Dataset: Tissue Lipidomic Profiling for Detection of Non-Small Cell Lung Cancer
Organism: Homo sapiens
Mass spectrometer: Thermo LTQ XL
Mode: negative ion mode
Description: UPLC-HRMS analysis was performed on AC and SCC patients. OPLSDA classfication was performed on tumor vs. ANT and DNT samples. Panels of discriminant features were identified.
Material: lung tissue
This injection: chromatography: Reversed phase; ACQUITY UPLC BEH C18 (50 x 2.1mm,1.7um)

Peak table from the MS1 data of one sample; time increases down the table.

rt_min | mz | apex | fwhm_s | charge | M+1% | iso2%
0.51 | 356.890 | 4.0e5 | 8 | - | - | -
0.51 | 284.018 | 3.9e5 | 10 | - | - | -
0.51 | 142.997 | 3.8e5 | 10 | - | - | -
0.51 | 141.088 | 3.6e5 | 12 | - | - | -
0.51 | 300.047 | 3.5e5 | 12 | - | - | -
0.51 | 347.059 | 3.4e5 | 10 | - | - | -
0.51 | 199.936 | 3.4e5 | 8 | - | - | -
0.51 | 315.024 | 3.3e5 | 10 | - | - | -
0.51 | 395.957 | 3.2e5 | 12 | - | - | -
0.51 | 333.094 | 3.1e5 | 10 | - | - | -
0.51 | 190.053 | 3.1e5 | 17 | - | - | -
0.51 | 293.041 | 3.1e5 | 10 | - | - | -
0.51 | 126.904 | 3.1e5 | 17 | - | - | -
0.51 | 266.025 | 3.0e5 | 12 | - | - | -
0.51 | 249.953 | 3.0e5 | 10 | - | - | -
0.51 | 338.991 | 3.0e5 | 10 | - | - | -
0.51 | 307.912 | 2.9e5 | 8 | - | - | -
0.51 | 180.065 | 2.9e5 | 19 | - | - | -
0.51 | 327.969 | 2.8e5 | 10 | - | - | -
0.51 | 218.056 | 2.7e5 | 8 | - | - | -
0.51 | 162.911 | 2.7e5 | 10 | - | - | -
0.51 | 112.988 | 2.5e5 | 17 | - | - | -
0.51 | 285.942 | 2.5e5 | 10 | - | - | -
0.51 | 282.020 | 2.4e5 | 15 | - | - | -
0.51 | 113.023 | 2.0e5 | 19 | - | - | -
0.51 | 260.998 | 1.8e5 | 17 | - | - | -
0.51 | 460.241 | 1.6e5 | 17 | - | - | -
0.55 | 239.014 | 5.2e5 | 15 | - | - | -
0.55 | 350.945 | 5.0e5 | 10 | - | - | -
0.55 | 273.080 | 4.8e5 | 6 | - | - | -
0.55 | 172.021 | 4.7e5 | 15 | - | - | -
0.55 | 214.032 | 4.6e5 | 15 | - | - | -
0.55 | 324.890 | 4.5e5 | 8 | - | - | -
0.55 | 196.946 | 4.3e5 | 15 | - | - | -
0.55 | 248.053 | 4.1e5 | 15 | - | - | -
0.55 | 374.906 | 4.1e5 | 10 | - | - | -
0.55 | 114.023 | 3.9e5 | 10 | - | - | -
0.55 | 247.063 | 3.8e5 | 8 | - | - | -
0.55 | 246.873 | 3.8e5 | 8 | - | - | -
0.55 | 234.847 | 3.5e5 | 8 | - | - | -
